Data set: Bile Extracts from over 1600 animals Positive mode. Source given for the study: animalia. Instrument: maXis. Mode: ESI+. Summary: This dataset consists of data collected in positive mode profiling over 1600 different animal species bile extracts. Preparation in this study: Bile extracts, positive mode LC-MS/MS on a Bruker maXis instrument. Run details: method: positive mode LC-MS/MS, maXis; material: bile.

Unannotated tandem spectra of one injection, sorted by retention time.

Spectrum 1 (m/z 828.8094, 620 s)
703.581|4  490.878|7  488.881|5
430.899|6  422.879|6  420.870|15
362.927|9  354.894|12  353.902|7
352.883|15  336.911|8  294.939|10
284.912|6  240.906|5  227.953|8
226.954|100  218.922|13  216.924|43
200.955|5  172.005|4  162.047|5
160.981|4  158.962|7  158.951|5

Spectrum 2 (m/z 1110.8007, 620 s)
838.449|4  770.860|4  703.556|5
702.880|9  634.868|5  634.821|5
566.864|10  556.870|7  498.890|16
494.283|9  488.869|4  462.877|5
431.923|10  430.911|33  430.848|6
427.870|4  423.187|4  362.926|49
360.316|4  352.899|11  344.876|5
336.938|7  294.930|10  226.952|100
226.903|6  216.922|8  158.962|19

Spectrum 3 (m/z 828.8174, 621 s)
622.451|6  447.197|6  430.875|9
422.887|9  421.890|7  420.897|14
420.873|13  369.248|7  362.922|10
354.902|11  352.898|36  342.201|6
325.194|7  294.933|14  286.905|11
284.898|7  270.963|6  227.961|8
226.950|100  218.902|8  216.926|25
158.970|13  158.945|10  142.946|5

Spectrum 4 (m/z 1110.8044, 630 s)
859.670|7  858.653|10  838.789|7
836.669|21  770.848|9  703.878|7
702.856|14  634.888|10  566.888|20
540.901|7  498.891|21  498.805|7
430.916|53  430.872|21  430.828|9
420.883|10  362.928|34  362.897|8
362.848|8  352.890|10  294.936|16
294.907|11  270.982|7  228.959|7
226.953|100  226.899|11  216.920|11
158.963|16

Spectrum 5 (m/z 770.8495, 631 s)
430.911|8  362.922|20  294.941|6
228.948|4  226.951|100  158.966|23

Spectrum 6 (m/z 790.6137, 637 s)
724.642|15  724.579|6  723.636|42
723.497|6  722.625|100  722.512|8
722.441|6  588.555|5  472.886|6
421.267|6  420.262|36  362.934|6
352.902|5  294.946|4  226.954|32
216.927|10  158.971|8

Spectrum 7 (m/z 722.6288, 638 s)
722.629|100  685.420|6  495.302|5
481.263|5  409.311|4  352.907|5
348.965|4  338.950|4  324.895|4
312.992|5  296.908|5  272.968|6
270.981|4  244.978|9  243.946|16
243.909|6  226.950|42  226.835|6
216.915|11  216.870|4  200.970|13
200.948|5  200.914|4  176.075|4
158.963|19

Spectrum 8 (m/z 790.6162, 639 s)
725.604|7  724.629|21  724.573|5
723.633|49  723.534|6  722.629|100
722.488|10  420.265|19  336.924|5
226.951|21  216.916|5  200.949|5
184.078|4  158.966|4

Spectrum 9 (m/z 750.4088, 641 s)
750.403|5  712.383|13  711.378|48
711.250|4  710.384|43  709.380|100
226.951|12  216.921|6  158.965|5

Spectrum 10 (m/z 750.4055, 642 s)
750.410|5  713.393|8  712.379|20
711.381|46  710.380|39  709.380|100
709.278|12  709.229|6  226.950|13
216.924|9  158.967|7  135.007|4

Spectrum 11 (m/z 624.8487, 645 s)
623.012|14  622.550|7  622.028|100
621.903|12  559.027|5  558.016|7
540.983|5  540.004|18  477.992|5
475.987|6  455.989|7  413.977|6
393.967|7  352.854|6  351.961|5
349.976|5  340.357|8  334.955|6
327.225|6  293.013|5  290.949|7
285.931|7  284.995|6  226.955|55
218.925|25  216.924|39  200.954|18
158.957|29

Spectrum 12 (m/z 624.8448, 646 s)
623.037|16  623.005|10  622.027|100
621.919|9  540.006|13  478.986|6
477.992|16  475.995|7  457.979|4
414.972|5  395.970|4  393.941|6
391.980|5  340.363|4  329.968|5
301.198|4  282.961|4  227.955|4
226.955|39  218.918|13  216.926|29
200.955|16  160.970|4  158.965|12
135.004|5

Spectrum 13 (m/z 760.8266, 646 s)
623.220|4  430.910|6  421.226|5
420.879|11  362.931|8  352.876|6
311.010|4  301.211|5  297.916|4
294.929|6  270.975|5  254.203|4
226.952|100  218.923|21  216.923|53
216.899|11  200.949|20  158.960|20

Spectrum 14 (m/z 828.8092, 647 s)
826.658|4  826.518|5  758.526|5
527.293|5  526.260|5  430.901|13
420.886|9  420.837|7  362.923|11
352.890|8  336.912|8  324.884|4
294.939|21  284.898|7  270.978|4
270.925|4  226.953|100  226.904|6
219.064|4  218.921|7  216.923|34
200.954|8  200.886|5  189.013|4
158.966|18

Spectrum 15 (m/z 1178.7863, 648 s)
1077.907|6  906.864|6  838.897|6
838.832|6  812.834|5  770.831|10
722.627|9  702.869|8  702.811|9
693.927|6  634.875|20  608.872|6
598.861|5  583.853|6  567.880|7
566.883|32  564.826|5  528.793|5
502.788|5  498.894|34  498.826|6
430.912|34  430.870|15  362.919|23
294.924|10  226.954|100  218.913|5
158.965|12

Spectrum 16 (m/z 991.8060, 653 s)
838.824|5  723.623|7  722.635|8
566.904|6  472.866|6  447.898|4
430.911|8  421.273|4  420.267|8
376.953|7  375.933|4  362.928|16
354.903|6  352.879|5  311.931|6
294.936|6  270.972|7  226.951|100
226.901|12  158.964|21

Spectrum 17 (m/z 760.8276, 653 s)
758.569|7  706.596|6  694.588|6
693.611|29  692.607|50  477.256|6
425.122|5  421.223|7  420.888|11
362.936|8  357.068|5  353.921|5
352.877|11  294.944|7  270.990|5
266.897|5  256.886|5  227.960|10
226.951|100  226.896|5  218.923|11
216.923|33  200.950|14  159.967|7
158.967|22

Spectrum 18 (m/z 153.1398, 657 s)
153.140|100  151.134|4  125.108|11
111.090|5  98.078|5  96.080|5

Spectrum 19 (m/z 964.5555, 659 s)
695.844|4  693.629|8  692.819|6
692.754|4  692.618|6  692.565|4
634.872|6  624.842|5  557.877|5
556.822|5  498.911|7  488.862|13
430.923|7  420.883|12  406.955|9
362.909|8  352.881|6  338.961|4
294.925|16  227.954|6  226.952|100
226.908|8  216.918|6  200.953|5
158.968|12  135.004|4

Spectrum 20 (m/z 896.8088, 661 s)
693.640|6  692.590|10  597.340|5
541.814|6  430.916|6  422.888|5
422.863|5  420.888|9  362.918|11
354.889|6  352.885|9  344.149|4
336.923|6  294.937|10  270.966|4
226.949|100  218.927|4  218.902|9
216.925|13  200.954|5  176.064|4
175.031|4  158.964|27  135.007|5

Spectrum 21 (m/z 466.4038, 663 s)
466.404|100  226.961|4

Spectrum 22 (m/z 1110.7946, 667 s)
850.712|6  834.662|5  770.838|12
703.890|5  703.831|6  702.867|11
634.867|17  566.879|33  498.890|29
494.286|7  437.181|6  432.915|8
431.925|6  430.913|65  420.886|9
363.919|5  362.929|58  362.861|6
336.938|6  329.247|5  295.949|5
294.940|34  270.966|6  244.992|7
227.958|8  226.952|100  226.920|11
158.969|12

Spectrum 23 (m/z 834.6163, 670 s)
834.629|8  630.261|5  498.908|5
498.886|4  430.912|15  362.923|27
294.937|11  226.951|100  226.891|5
218.908|7  158.967|15

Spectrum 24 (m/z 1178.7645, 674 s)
910.915|7  838.838|16  838.752|9
770.858|16  702.864|23  634.862|18
589.993|5  567.891|7  566.894|43
537.047|6  499.910|7  498.896|37
494.270|10  431.901|8  430.917|61
363.948|6  362.920|34  336.925|7
294.937|9  270.999|5  226.949|100
226.905|8

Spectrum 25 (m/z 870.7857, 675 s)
738.634|5  738.526|5  737.632|5
736.645|17  566.898|8  498.896|6
488.870|4  432.897|5  430.908|13
406.933|4  394.881|7  362.923|18
336.941|4  327.226|4  326.888|7
310.932|4  294.939|8  270.981|6
260.941|4  243.946|7  226.952|100
200.956|6  176.057|4  162.045|4
158.965|15  134.026|4  120.988|6

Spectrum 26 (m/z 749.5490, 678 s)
749.549|100  747.497|5  712.377|9
711.387|9  710.355|11  709.372|10
597.869|5  580.220|4  362.913|10
276.932|7  271.998|5  270.977|35
243.948|6  227.957|6  226.955|35
226.924|13  216.924|6  200.950|5
158.964|15  135.007|34

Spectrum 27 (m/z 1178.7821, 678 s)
838.825|9  774.761|6  770.848|20
770.808|8  702.876|16  702.841|8
702.783|5  634.879|19  567.988|5
567.874|10  566.886|39  498.901|43
498.795|6  431.894|11  430.912|65
430.846|8  363.921|5  362.926|31
362.890|16  352.864|6  294.938|10
270.965|5  226.953|100  158.962|6

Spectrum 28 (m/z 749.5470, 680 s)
749.548|100  746.979|3  711.375|3
710.387|2  709.390|6  709.317|2
437.184|3  362.917|2  294.936|3
272.103|5  271.985|2  270.975|14
270.000|2  244.976|2  226.947|7
200.954|4  159.975|2  158.966|7
135.003|6

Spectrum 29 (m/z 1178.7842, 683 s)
1042.818|6  838.850|11  770.846|11
707.633|11  706.646|11  702.911|7
702.855|19  636.877|6  635.858|8
634.879|23  631.271|7  568.882|5
566.889|41  564.303|6  498.913|34
498.811|7  460.871|5  430.913|73
383.149|6  365.952|5  362.925|68
353.924|6  336.922|9  294.937|34
255.972|6  226.953|100  200.951|15
158.966|13

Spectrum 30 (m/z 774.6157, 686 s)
708.630|10  707.630|45  706.631|100
226.953|28  158.966|6
